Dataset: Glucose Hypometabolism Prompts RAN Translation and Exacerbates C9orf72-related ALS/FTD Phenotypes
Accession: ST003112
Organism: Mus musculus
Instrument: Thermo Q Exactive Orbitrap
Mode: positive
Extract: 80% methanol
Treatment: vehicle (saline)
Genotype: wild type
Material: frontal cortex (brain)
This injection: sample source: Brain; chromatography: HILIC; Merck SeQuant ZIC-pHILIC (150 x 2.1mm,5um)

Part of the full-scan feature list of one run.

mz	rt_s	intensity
98.984	708	1.2e5
115.039	708	7.0e4
174.076	708	6.7e4
146.081	708	6.6e4
127.086	708	6.2e4
535.045	708	5.9e4
190.047	708	5.2e4
150.076	708	5.0e4
233.914	708	4.5e4
214.047	708	3.7e4
319.089	708	3.5e4
97.028	708	2.8e4
164.081	708	2.5e4
76.075	708	2.5e4
378.078	708	2.2e4
238.091	709	2.5e5
116.010	709	2.2e5
394.026	709	1.4e5
261.119	709	1.2e5
133.049	709	4.4e4
226.118	709	4.0e4
364.062	709	3.9e4
234.096	709	2.8e4
161.070	709	2.6e4
134.060	709	2.1e4
230.102	710	4.2e4
156.101	710	3.6e4
209.020	710	3.4e4
336.021	710	3.4e4
163.125	710	2.8e4
150.112	710	2.6e4
150.067	710	2.2e4
130.122	712	2.7e4
180.101	712	2.6e4
184.096	712	2.4e4
199.107	712	2.3e4
242.076	713	2.3e5
253.007	713	2.2e5
292.113	713	1.3e5
323.108	713	9.8e4
269.073	713	4.5e4
259.091	713	4.2e4
364.993	713	3.8e4
324.044	713	3.2e4
162.021	713	3.0e4
537.164	713	2.4e4
255.063	714	1.2e5
701.096	714	7.9e4
339.055	714	7.4e4
133.105	714	5.9e4
346.125	714	5.7e4
245.056	714	5.1e4
147.082	714	4.7e4
120.055	714	4.2e4
207.158	714	3.8e4
251.069	714	3.7e4
330.984	714	3.6e4
684.200	714	3.2e4
453.992	714	2.8e4
224.185	714	2.7e4
198.046	715	3.1e5
250.091	715	2.1e5
206.065	715	1.5e5
243.143	715	1.4e5
187.071	715	1.1e5
230.042	715	1.1e5
176.045	715	1.1e5
395.066	715	8.9e4
308.104	715	6.9e4
582.059	715	6.8e4
185.114	715	5.2e4
135.041	715	5.1e4
195.002	715	4.8e4
230.230	715	2.8e4
146.165	715	2.8e4
175.071	716	3.0e5
317.073	716	2.5e5
276.154	716	1.1e5
122.027	716	1.0e5
182.063	716	9.3e4
193.081	716	8.7e4
133.060	716	6.8e4
260.033	716	5.5e4
339.068	716	4.8e4
389.048	716	4.7e4
550.107	716	3.8e4
157.060	718	2.2e5
262.139	718	2.1e5
276.013	718	1.9e5
304.160	718	1.6e5
297.980	718	1.3e5
241.985	718	1.1e5
177.052	718	1.0e5
254.032	718	8.6e4
466.060	718	7.6e4
257.089	718	6.7e4
156.026	718	5.9e4
223.089	718	5.5e4
331.075	718	4.8e4
353.990	718	4.8e4
221.002	718	4.7e4
296.054	718	4.2e4
256.164	718	3.3e4
217.081	719	1.3e5
308.071	719	9.9e4
74.023	719	9.3e4
484.275	719	7.1e4
564.096	719	6.8e4
210.075	719	6.7e4
79.989	719	5.6e4
209.058	719	3.5e4
159.076	719	2.7e4
84.057	719	2.7e4
342.068	720	1.4e5
199.034	720	1.2e5
500.089	720	1.0e5
155.081	720	8.1e4
290.133	720	8.1e4
347.024	720	7.9e4
132.065	720	6.2e4
134.039	720	5.9e4
198.054	720	5.6e4
257.041	720	5.4e4
213.047	720	4.9e4
389.130	720	4.8e4
186.033	720	4.7e4
375.060	720	4.2e4
122.060	720	4.2e4
198.016	720	4.2e4
273.118	720	4.2e4
309.164	720	4.1e4
346.159	720	3.2e4
176.069	720	3.0e4
409.123	720	2.4e4
166.086	721	1.1e5
174.127	721	8.3e4
212.042	721	6.6e4
150.058	721	4.4e4
182.081	721	3.7e4
591.035	721	2.9e4
569.054	722	1.5e5
400.243	722	8.9e4
120.080	722	6.2e4
194.048	722	5.2e4
252.143	722	5.2e4
279.117	722	4.0e4
173.128	722	3.6e4
308.066	722	3.5e4
488.001	722	3.2e4
240.142	722	3.0e4
311.098	722	2.8e4
168.076	722	2.5e4
220.018	724	2.2e5
221.076	724	1.5e5
219.097	724	1.0e5
506.012	724	7.6e4
126.091	724	6.5e4
122.081	724	5.6e4
145.097	724	4.8e4
625.064	724	4.2e4
153.077	724	4.1e4
278.097	724	3.9e4
198.075	724	3.7e4
235.992	724	3.6e4
527.994	724	3.2e4
214.144	724	3.1e4
227.115	724	3.1e4
261.045	724	2.4e4
216.086	725	2.7e5
248.087	725	8.2e4
855.063	725	5.9e4
228.122	725	4.1e4
465.991	725	3.3e4
213.159	725	3.3e4
520.179	725	2.9e4
151.625	726	7.8e4
160.096	726	5.3e4
340.027	726	3.2e4
230.139	726	3.1e4
262.068	726	2.5e4
126.102	726	2.5e4
338.075	727	1.9e5
239.138	727	1.4e5
357.054	727	1.1e5
170.096	727	8.2e4
319.123	727	6.4e4
615.152	727	6.0e4
394.126	727	6.0e4
245.041	727	4.8e4
245.076	727	3.3e4
263.052	727	3.2e4
234.109	727	3.2e4
305.108	727	2.8e4
349.116	727	2.5e4
162.054	727	2.2e4
205.118	728	2.8e5
285.068	728	7.5e4
874.093	728	3.6e4
243.025	728	2.7e4
296.097	728	1.9e4
